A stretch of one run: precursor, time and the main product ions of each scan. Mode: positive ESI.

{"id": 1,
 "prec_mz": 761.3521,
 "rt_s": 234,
 "mz": [761.355,133.089,193.043,105.065,422.745,758.403,81.033,119.085,506.258,237.071,242.129,755.448,118.062,204.180,566.231,177.110,608.010,480.198,306.995,377.238,498.194,371.188,489.744,263.147,216.147,338.968,450.111,570.831,734.441,192.957,399.240,454.991,643.063,742.383,227.158,523.076],
 "intensity": [100,21,11,10,10,10,9,9,9,9,8,8,8,8,8,8,8,8,7,7,7,7,7,7,6,6,6,6,6,6,6,6,6,6,6,6]}

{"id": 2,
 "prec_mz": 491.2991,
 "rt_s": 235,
 "mz": [89.060,133.084,177.113,124.080,155.098,188.107,489.230,144.077,102.069,210.120,221.137,87.042,199.123,168.110,254.143,107.069,166.093,243.167,175.096,309.189,131.072,80.056,146.094,222.129,438.524,90.066,479.814,111.072,276.153,362.228,146.068,232.128,388.052,407.168,186.117,250.806],
 "intensity": [100,89,73,43,31,24,22,21,20,18,17,16,16,16,12,11,11,9,9,9,8,8,7,7,7,7,7,7,6,6,6,6,6,6,6,6]}

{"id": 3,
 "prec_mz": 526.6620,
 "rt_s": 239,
 "mz": [133.085,89.061,221.142,177.112,155.099,412.290,80.055,199.126,166.089,102.067,134.091,138.032,144.082,254.143,146.087,243.157,188.107,223.801,506.992,278.181,117.091,178.117,118.059,190.126,209.095,87.045,113.058,525.050,469.194,477.881,500.228,276.157,462.923],
 "intensity": [100,61,45,37,33,31,28,23,16,16,13,13,13,12,11,11,11,10,10,9,9,9,8,8,8,8,8,7,7,7,7,6,6]}

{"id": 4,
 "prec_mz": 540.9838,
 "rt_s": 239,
 "mz": [133.087,89.061,177.111,188.101,210.120,221.139,199.129,254.138,481.265,538.278,523.318,232.131,215.123,484.261,155.098,437.233,485.266,236.130,259.120,533.646,353.206,166.096,146.086,217.124,151.998,159.118,265.164,397.255,497.007,524.941,196.086,526.359,526.299],
 "intensity": [100,78,42,33,33,32,22,21,19,19,18,17,14,14,13,13,13,12,12,12,12,11,10,10,10,10,10,10,10,10,9,9,9]}

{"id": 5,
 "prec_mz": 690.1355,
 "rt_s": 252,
 "mz": [291.031,293.028,690.126,160.973,158.981,225.082,292.038,224.078,145.066,622.025,141.017,133.089,294.029,206.069,467.046,467.123,157.099,286.149,635.927,476.118,131.068,288.983,273.148,80.051,292.975,655.336,111.006,256.085,287.180,555.797,591.891,633.823,666.917,107.048,113.058,330.927],
 "intensity": [100,58,37,27,27,22,22,21,19,17,17,15,15,12,12,12,10,10,10,10,9,9,9,8,8,8,8,8,8,8,8,8,8,7,7,7]}

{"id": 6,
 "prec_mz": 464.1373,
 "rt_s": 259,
 "mz": [258.048,383.113,464.135,342.081,410.104,273.058,190.059,109.044,230.053,301.054,392.093,422.124,226.083,284.054,384.119,361.127,445.162,259.055,276.059,411.112,248.038,343.084,215.045,356.076,401.127,302.066,183.079,248.059,270.098,266.048,347.098,174.062,374.081,223.037,295.938,294.053],
 "intensity": [100,56,43,33,25,25,22,16,15,14,11,10,7,6,6,5,5,5,5,5,4,4,3,3,3,3,3,3,3,3,3,3,3,2,2,2]}

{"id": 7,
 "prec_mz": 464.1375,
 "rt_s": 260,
 "mz": [258.051,383.115,464.141,273.060,109.045,342.082,190.059,301.054,422.124,230.056,401.119,374.081,361.128,360.092,248.063,445.159,215.046,237.076,394.997,345.117,410.104,319.171,243.178,314.087,248.032,353.257,156.077,139.076,270.094,434.024,365.229,168.077,183.074,260.071,291.037,159.031],
 "intensity": [100,59,40,32,30,29,27,20,13,12,9,6,6,6,5,5,5,5,5,4,4,4,4,4,4,4,4,4,4,4,3,3,3,3,3,3]}

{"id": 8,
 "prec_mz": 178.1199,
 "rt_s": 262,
 "mz": [178.124,119.048,143.070,124.123,149.014],
 "intensity": [100,11,6,6,3]}

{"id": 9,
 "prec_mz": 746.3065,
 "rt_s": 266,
 "mz": [297.126,583.266,727.311,746.312,584.254,209.108,298.128,644.163,281.144,169.093,339.157,742.430,121.104,691.568,374.040,375.169,459.171,523.223,710.428,285.110,299.155,585.257,509.221,165.026,183.121,210.129,225.161,407.203,499.084,721.029,213.100,393.153,566.976,322.140,666.362,743.330],
 "intensity": [100,90,83,82,73,45,45,32,31,29,29,28,27,27,26,26,26,26,26,25,25,25,24,24,22,22,21,21,21,21,20,20,20,19,19,19]}

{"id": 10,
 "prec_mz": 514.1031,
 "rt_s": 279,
 "mz": [291.034,224.077,293.032,158.977,160.973,292.038,145.065,294.035,206.068,141.018,159.979,514.101,241.043,162.972,225.076,146.068,221.097,85.026,198.990,273.031,101.023,256.063,132.057,257.069,512.221,337.233,127.057,161.977,467.115,155.061,475.166,93.070,131.051],
 "intensity": [100,58,56,34,28,15,12,9,6,5,5,4,3,3,2,2,2,2,2,1,1,1,1,1,1,1,1,1,1,1,1,1,1]}

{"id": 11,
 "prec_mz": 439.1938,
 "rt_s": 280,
 "mz": [439.189,379.172,319.148,159.116,294.086,380.183,248.061,177.135,259.132,428.971,135.080,158.974,95.010,190.170,318.863,383.086,179.137,232.072,281.227,135.118,324.978,129.089,244.919,259.924,348.243,158.114,436.249,200.031,261.071,375.250,403.322,391.153,405.272,437.176],
 "intensity": [100,14,13,13,10,10,10,9,9,8,8,8,7,7,7,7,6,6,6,6,6,5,5,5,5,5,5,5,5,5,5,4,4,4]}

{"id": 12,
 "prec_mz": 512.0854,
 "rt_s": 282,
 "mz": [291.034,275.040,158.977,224.079,160.972,277.035,276.040,159.028,278.041,129.067,141.016,238.069,240.074,221.137,192.059,293.033,167.064,323.080,84.040,415.089,145.062,256.065,510.246,86.100,115.075,171.122,333.183,413.158,473.986,287.159,204.102,174.971,191.102,214.033,225.079,267.158],
 "intensity": [100,78,72,31,23,20,19,12,11,10,9,9,8,7,7,7,6,6,5,5,5,5,5,5,5,5,5,5,5,5,5,4,4,4,4,4]}

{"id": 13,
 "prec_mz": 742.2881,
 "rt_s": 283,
 "mz": [742.291,297.124,523.231,227.116,146.093,239.114,323.226,256.024,455.146,463.220,583.255,241.142,484.298,505.022,655.047,325.948,465.878,382.280,224.092,457.189,161.102,187.088,267.116,282.099,314.138,644.036,437.278,599.159,670.876,212.137,334.651,517.158,177.111,239.174,279.046,448.202],
 "intensity": [100,69,48,45,37,26,26,23,23,23,23,23,23,23,22,21,21,21,20,20,19,19,19,19,19,19,19,19,19,18,18,18,17,17,17,17]}

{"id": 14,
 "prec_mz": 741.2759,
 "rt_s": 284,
 "mz": [741.279,297.126,239.119,159.120,524.248,269.133,213.048,319.158,417.234,299.150,393.148,621.588,158.974,383.159,194.087,352.141,657.123,288.171,739.442,133.089,162.918,272.111,493.913,583.259,738.476,431.193,179.013,324.163,523.228,538.211,659.936,329.152,492.210,567.232,596.355,606.227],
 "intensity": [100,19,13,10,10,9,9,8,8,8,8,8,8,8,7,7,7,7,7,7,7,7,7,7,7,7,6,6,6,6,6,6,6,6,6,6]}

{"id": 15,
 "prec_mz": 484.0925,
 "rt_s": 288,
 "mz": [275.039,158.976,277.035,160.973,210.061,276.042,129.069,192.051,278.038,159.982,141.019,484.088,161.977,91.054,130.073,159.026,162.972,205.096,162.022,481.207,146.046,279.032,196.992,128.059,465.253,290.051,431.280,198.991,177.037,290.024,265.022,211.066,308.051,174.045,175.993,433.701],
 "intensity": [100,65,46,44,25,20,14,11,6,6,5,4,4,3,3,3,2,2,2,2,2,2,2,2,2,2,2,2,1,1,1,1,1,1,1,1]}

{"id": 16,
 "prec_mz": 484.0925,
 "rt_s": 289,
 "mz": [275.039,277.037,158.976,160.974,210.061,129.070,276.041,278.039,192.051,162.970,156.032,159.979,141.017,159.030,484.097,161.976,211.067,91.055,130.072,290.052,123.004,128.032,177.041,204.092,239.058,146.041,276.999,212.064,128.061,160.935,481.208,240.069,275.105],
 "intensity": [100,56,55,36,28,19,16,10,8,4,4,4,4,3,3,3,3,3,2,2,2,2,1,1,1,1,1,1,1,1,1,1,1]}

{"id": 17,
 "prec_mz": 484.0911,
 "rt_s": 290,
 "mz": [275.039,158.976,277.039,160.974,210.062,129.070,276.042,192.050,159.029,278.037,159.978,162.968,161.977,91.054,177.037,141.021,211.062,175.139,239.060,160.904,484.084,130.068,205.100,276.750,279.035,115.055,155.104,419.285,482.072,171.050,157.013,199.154,198.991,227.043,363.121,481.248],
 "intensity": [100,58,52,40,33,23,12,10,7,5,4,4,3,3,3,3,3,3,3,2,2,2,2,2,2,2,2,2,2,2,2,2,2,2,2,2]}

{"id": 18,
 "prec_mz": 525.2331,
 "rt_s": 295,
 "mz": [525.235,405.193,465.210,396.905,523.260,158.976,173.968,403.155,225.121,304.131,346.178,197.001,326.355,507.175,249.113,276.013,285.153,292.212,345.177,424.182,506.261,269.835,154.132,406.177,503.173,315.085,318.170,339.091,425.139,469.234,185.132,232.126,375.103,422.947,287.171,373.013],
 "intensity": [100,28,22,17,16,13,12,11,11,11,11,10,10,10,9,9,9,9,9,9,9,9,8,8,8,8,7,7,7,7,7,7,7,7,7,7]}

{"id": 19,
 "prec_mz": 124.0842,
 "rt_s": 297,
 "mz": [124.087,84.046,106.049],
 "intensity": [100,7,5]}

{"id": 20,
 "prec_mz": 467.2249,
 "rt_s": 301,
 "mz": [467.230,147.114,407.205,409.187,119.082,408.212,194.159,465.270,265.200,443.170,406.997,183.009,383.117,400.153,382.935,439.064,163.146,419.183,186.099,157.014,464.285,465.192,283.170,188.157,425.030,149.091,370.135,302.134,333.238,342.895,448.260,273.063,363.038,387.204,159.040,349.152],
 "intensity": [100,36,22,14,14,12,9,9,9,9,9,8,8,8,8,8,8,8,8,7,7,7,7,7,7,6,6,6,6,6,6,6,6,6,6,6]}

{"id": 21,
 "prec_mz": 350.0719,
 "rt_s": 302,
 "mz": [275.038,158.977,76.039,160.974,277.036,129.069,276.039,278.041,77.041,159.978,196.993,291.193,317.997,91.056,101.065,276.988,145.070,290.186,274.984,175.003,128.023,152.069,199.167,115.056,118.084,265.142,237.150,189.071,251.092,79.055,149.000,247.003,128.039,192.985,214.983,263.122],
 "intensity": [100,89,68,49,41,27,17,8,5,5,5,4,4,4,4,4,4,4,4,4,3,3,3,3,3,3,3,3,3,3,3,3,2,2,2,2]}

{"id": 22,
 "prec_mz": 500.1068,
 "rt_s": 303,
 "mz": [224.077,275.038,158.976,277.035,160.973,206.065,276.042,129.069,278.039,159.982,279.036,162.971,498.117,414.157,500.109,444.708,225.079,420.217,159.143,451.152,415.041,196.904,224.227,226.993,252.062,74.982,133.085,240.035,226.093,444.232,464.253,89.060,103.044,224.027,91.054,97.051],
 "intensity": [100,82,74,52,41,32,25,24,21,15,15,13,9,8,8,7,7,6,6,6,5,5,5,5,5,5,5,5,5,5,5,4,4,4,4,4]}

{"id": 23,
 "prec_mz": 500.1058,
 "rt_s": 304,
 "mz": [275.038,224.076,158.977,277.036,160.974,129.070,276.042,206.067,278.038,162.970,225.079,279.033,141.018,159.980,161.977,500.104,498.108,130.074,159.030,91.055,115.058,226.083,280.031,128.061,170.043,205.103,240.069],
 "intensity": [100,81,66,60,38,22,16,11,8,8,7,6,6,5,4,4,4,3,2,2,2,2,1,1,1,1,1]}

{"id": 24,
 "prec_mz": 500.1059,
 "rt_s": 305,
 "mz": [275.039,224.077,158.976,277.036,160.974,276.041,129.071,278.038,206.066,279.033,141.017,225.079,159.981,162.970,161.977,498.109,159.028,130.073,500.106,128.063,91.053,280.034,226.083,276.993,101.022,240.068,142.021,207.065,188.056],
 "intensity": [100,82,68,67,39,20,19,12,9,9,8,7,6,5,4,3,3,3,2,2,2,2,2,1,1,1,1,1,1]}

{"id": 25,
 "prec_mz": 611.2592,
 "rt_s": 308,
 "mz": [552.239,609.273,371.177,607.998,491.225,117.068,131.067,571.043,305.032,521.296,491.159,81.073,216.105,387.040,597.277,85.064,553.960,578.255,142.094,229.160,537.232,89.059,124.079,410.104,579.828,149.022,185.135,129.069,319.111,551.247,131.086,308.177,312.123,325.177,563.322,591.107],
 "intensity": [100,67,61,61,56,55,55,55,53,50,45,44,44,44,44,42,42,42,41,41,41,39,39,39,39,38,38,36,36,36,34,34,34,34,34,33]}

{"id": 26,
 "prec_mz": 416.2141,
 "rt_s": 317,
 "mz": [119.085,120.088,135.078,91.052,116.063,129.056,99.044,416.217,391.144,96.988,281.135,373.128,393.704,277.013,355.119,85.033,83.054,95.088,161.138,240.989,352.288,309.168,414.156,109.858,111.047,199.119,310.107],
 "intensity": [100,12,11,4,3,2,2,2,2,2,2,2,2,1,1,1,1,1,1,1,1,1,1,1,1,1,1]}

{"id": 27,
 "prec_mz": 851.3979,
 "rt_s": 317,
 "mz": [437.193,438.194,415.217,416.208,439.204,119.087,418.221,117.057,548.985,849.877,432.230,490.091,143.005,751.304,717.085,175.129,433.256,729.751,243.033,838.046,358.221,537.197,179.123,415.260,614.279,677.266,526.261,626.242,120.090,718.298,803.454,202.168,446.149,587.332,701.004,250.071],
 "intensity": [100,27,13,13,10,10,6,4,4,4,4,4,3,3,3,3,3,3,3,3,3,3,3,3,3,3,3,3,2,2,2,2,2,2,2,2]}

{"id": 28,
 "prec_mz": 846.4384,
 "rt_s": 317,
 "mz": [437.196,415.213,119.087,416.219,135.083,281.140,432.245,844.372,438.194,87.048,129.059,433.253,405.464,659.365,242.291,746.552,101.069,622.969,667.274,207.094,480.329,503.784,331.177,415.108,648.137,496.180,227.170,269.077,333.127,435.239,816.294,233.016,243.166,370.047,435.739,115.088],
 "intensity": [100,54,31,23,18,15,14,8,7,7,7,7,6,6,6,6,5,5,5,5,5,5,4,4,4,4,4,4,4,4,4,4,4,4,4,4]}

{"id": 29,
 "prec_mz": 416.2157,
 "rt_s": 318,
 "mz": [119.086,135.080,120.088,147.064,129.055,105.070,357.147,107.086,391.151,281.126,261.145,368.165,412.200,115.051,373.212,395.036,117.069,163.115,359.151,85.027,103.048,281.174,391.096,197.029,392.261,409.158,118.073,373.116,145.096,133.097,136.085,273.144,295.112,308.288,414.284,337.113],
 "intensity": [100,15,14,5,4,3,3,3,3,3,3,2,2,2,2,2,2,2,2,2,2,2,2,1,1,1,1,1,1,1,1,1,1,1,1,1]}

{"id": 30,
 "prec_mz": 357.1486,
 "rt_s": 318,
 "mz": [357.150,297.228,113.015,324.017,91.052,355.231,207.087,219.045,179.092,93.068,240.144,163.052,185.137,314.163],
 "intensity": [100,9,9,8,8,8,7,6,6,6,6,5,4,4]}

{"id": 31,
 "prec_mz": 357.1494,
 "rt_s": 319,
 "mz": [357.148,355.324,337.232,327.146,297.218,355.243,85.030,159.116,169.030,241.127,137.096,340.222,321.219,310.046,263.225],
 "intensity": [100,12,10,7,7,7,6,6,6,6,5,5,4,4,4]}

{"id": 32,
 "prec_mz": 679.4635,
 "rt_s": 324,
 "mz": [679.462,335.163,89.060,133.084,676.495,188.099,210.114,670.141,623.299,677.437,343.114,393.164,319.835,257.811,442.071,280.014,375.163,131.066,230.144,213.114,263.179,502.382,230.112,289.228,677.097,389.257,175.133,243.120,331.213,203.121,277.045,365.246,419.022,506.308,605.708,638.557],
 "intensity": [100,8,6,6,5,4,4,4,4,4,4,4,3,3,3,3,3,3,3,3,3,3,3,3,3,3,3,3,3,2,2,2,2,2,2,2]}

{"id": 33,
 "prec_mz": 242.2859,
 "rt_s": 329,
 "mz": [242.282,123.116,185.131,200.040,85.091,86.094,227.179],
 "intensity": [100,9,9,7,6,5,5]}

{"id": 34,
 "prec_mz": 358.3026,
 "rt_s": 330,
 "mz": [356.270,356.280,297.207,341.251,173.978,173.063,337.103,85.028,203.111,230.136,284.058,98.104,197.186,299.209,309.895,107.085,219.117,323.239,181.120,195.171,275.209,298.190,308.142,339.217,259.171,337.064],
 "intensity": [100,100,61,51,49,45,43,41,41,41,40,36,36,34,34,30,30,29,27,25,25,25,25,25,20,19]}

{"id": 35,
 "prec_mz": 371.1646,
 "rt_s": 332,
 "mz": [371.162,346.206,229.932,157.051,294.222,349.002,147.118,97.994,107.086,143.012,369.145,81.071,356.272,95.050,362.948,353.237,233.139,327.202,329.217,354.336],
 "intensity": [100,17,17,11,11,10,9,9,9,8,8,7,7,7,7,6,6,5,5,5]}

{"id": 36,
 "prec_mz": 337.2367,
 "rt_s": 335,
 "mz": [337.234,335.217,335.164,213.226,277.183,281.002,196.957,209.109,315.161,127.038,125.035,89.061,107.048,236.051,302.224,137.058,211.100,216.125,283.089,178.090],
 "intensity": [100,10,7,3,3,3,3,3,3,3,3,2,2,2,2,2,2,2,2,2]}

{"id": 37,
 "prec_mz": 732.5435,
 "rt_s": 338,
 "mz": [732.542,117.091,265.164,87.046,211.113,715.510,419.175,398.221,251.178,190.122,298.185,730.532,730.416,120.998,234.147,370.316,329.245,370.868,401.153,155.101,730.884,287.001,612.341,672.307,128.064,175.131,406.253,694.380,176.131,360.978,385.220,397.229,533.287,682.875,159.111,315.201],
 "intensity": [100,28,23,20,18,17,17,16,15,14,14,13,12,12,12,12,12,12,12,11,11,11,11,11,10,10,10,10,10,10,10,10,10,10,9,9]}

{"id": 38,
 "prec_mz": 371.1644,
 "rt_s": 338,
 "mz": [371.160,338.011,340.218,135.118,147.118,328.209,251.092,105.064,329.208,148.931,151.113,356.291,269.955,343.307,175.111,232.120,264.010,207.062,278.015,281.241,369.276,186.027,369.362,345.213,85.065],
 "intensity": [100,10,10,9,9,9,7,7,7,6,6,6,6,6,5,5,5,5,5,5,5,5,5,4,4]}

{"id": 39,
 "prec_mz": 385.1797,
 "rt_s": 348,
 "mz": [385.182,383.278,154.999,79.051,342.218,313.016,217.059,327.180,175.131,329.242,381.348,235.128,343.043,249.182,382.261],
 "intensity": [100,25,12,11,9,9,8,8,7,7,7,6,6,5,5]}

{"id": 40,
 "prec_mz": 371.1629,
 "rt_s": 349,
 "mz": [371.161,328.202,369.211,245.138,234.225,239.203,207.142,311.260,352.424,358.011,243.201,309.240,109.100,267.983,123.117,95.086,328.101,281.830],
 "intensity": [100,12,11,8,7,7,7,6,6,6,6,5,5,5,5,4,4,4]}

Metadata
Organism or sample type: Homo sapiens
Acquired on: maXis impact HD
Preparation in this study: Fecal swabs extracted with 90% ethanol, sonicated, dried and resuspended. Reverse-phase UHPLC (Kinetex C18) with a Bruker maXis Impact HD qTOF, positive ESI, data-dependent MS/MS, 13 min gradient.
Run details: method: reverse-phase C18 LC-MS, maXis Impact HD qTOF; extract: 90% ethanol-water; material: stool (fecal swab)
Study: American Gut Phase 1 - Metabolomics
